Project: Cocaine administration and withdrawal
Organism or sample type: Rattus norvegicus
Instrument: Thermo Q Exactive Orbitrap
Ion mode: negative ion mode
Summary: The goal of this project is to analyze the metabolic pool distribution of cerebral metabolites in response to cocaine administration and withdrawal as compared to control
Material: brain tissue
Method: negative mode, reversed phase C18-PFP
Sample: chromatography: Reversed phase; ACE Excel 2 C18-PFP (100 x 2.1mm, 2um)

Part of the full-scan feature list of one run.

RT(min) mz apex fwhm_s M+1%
0.56 233.0 8.8e4 2 10
0.59 259.0 1.6e5 3 11
0.59 430.9 7.9e4 3 -
0.59 145.0 7.9e5 2 -
0.59 97.0 7.6e5 2 0
0.59 194.9 7.3e5 2 -
0.59 171.0 5.5e5 2 4
0.59 269.0 4.5e5 2 4
0.59 292.9 3.8e5 2 -
0.59 366.7 3.4e5 2 -
0.59 117.0 2.8e5 2 5
0.59 101.0 2.4e5 2 -
0.59 147.1 2.0e5 2 -
0.59 356.9 1.4e5 2 11
0.59 390.8 1.3e5 2 -
0.59 343.0 1.0e5 2 12
0.59 464.6 7.4e4 2 -
0.59 472.0 7.3e4 2 -
0.59 440.8 6.7e4 2 -
0.59 454.7 6.6e4 2 -
0.59 129.0 4.3e4 3 -
0.60 300.0 2.3e5 2 10
0.60 397.9 1.9e5 2 25
0.60 174.0 1.2e5 2 -
0.60 243.0 8.8e4 2 -
0.60 495.8 6.5e4 2 16
0.60 177.0 3.6e4 2 -
0.61 238.0 2.1e5 2 4
0.61 518.9 6.7e4 2 -
0.61 574.7 5.9e4 2 -
0.61 672.6 5.8e4 2 -
0.61 188.1 5.6e4 2 -
0.61 336.0 4.6e4 2 -
0.61 175.1 4.1e4 2 -
0.61 813.6 3.8e4 2 -
0.61 140.0 4.7e5 2 4
0.61 561.9 1.3e5 2 15
0.61 157.0 1.2e5 2 -
0.61 281.1 1.1e5 2 -
0.61 421.0 8.4e4 2 37
0.61 280.0 6.8e4 2 -
0.61 475.8 4.6e4 2 -
0.61 702.9 4.5e4 1 44
0.61 378.9 4.2e4 2 -
0.61 843.8 3.7e4 2 -
0.62 333.1 1.8e6 2 10
0.62 146.1 1.1e6 2 -
0.62 244.0 7.5e5 2 -
0.62 469.9 1.7e5 2 19
0.62 258.0 1.7e5 2 -
0.62 323.1 1.3e5 2 -
0.62 329.0 1.1e5 2 -
0.62 463.9 1.1e5 2 -
0.62 604.8 1.0e5 2 -
0.62 787.9 7.6e4 2 -
0.62 102.0 7.4e4 2 -
0.62 928.8 7.0e4 2 13
0.62 656.8 6.7e4 2 -
0.62 652.9 6.6e4 2 -
0.62 132.1 5.9e4 2 -
0.62 287.0 5.9e4 3 -
0.62 744.9 5.5e4 2 73
0.62 794.0 5.3e4 2 -
0.62 463.3 5.2e4 2 -
0.62 835.9 5.0e4 4 -
0.62 885.8 4.1e4 1 78
0.62 128.1 4.0e4 2 -
0.62 660.9 3.9e4 2 -
0.62 506.0 3.9e4 2 25
0.62 842.9 3.7e4 2 -
0.63 218.0 2.6e5 2 -
0.63 220.1 9.3e4 2 -
0.63 426.9 8.4e4 2 15
0.63 358.9 8.4e4 2 -
0.63 364.9 6.4e4 2 -
0.63 548.0 5.4e4 2 -
0.63 646.9 4.5e4 2 -
0.63 154.0 4.5e4 2 -
0.63 542.0 4.2e4 2 -
0.63 839.9 3.9e4 2 -
0.63 688.8 3.7e4 5 -
0.63 195.1 9.1e5 2 7
0.63 165.1 2.6e5 2 -
0.63 565.1 7.5e4 2 20
0.64 135.0 1.6e5 2 -
0.65 606.1 7.7e4 2 36
0.65 131.1 6.2e4 4 -
0.65 271.0 5.2e4 2 -
0.65 224.0 4.5e4 4 -
0.65 628.0 3.6e4 3 -
0.65 124.0 5.2e5 3 7
0.65 245.0 2.2e5 3 10
0.65 104.0 1.3e5 2 -
0.65 228.9 9.2e4 3 -
0.65 236.1 7.6e4 2 -
0.65 292.0 6.4e4 2 -
0.65 361.0 6.2e4 2 32
0.65 313.2 5.4e4 2 -
0.65 183.1 4.7e4 3 -
0.65 208.0 4.7e4 3 -
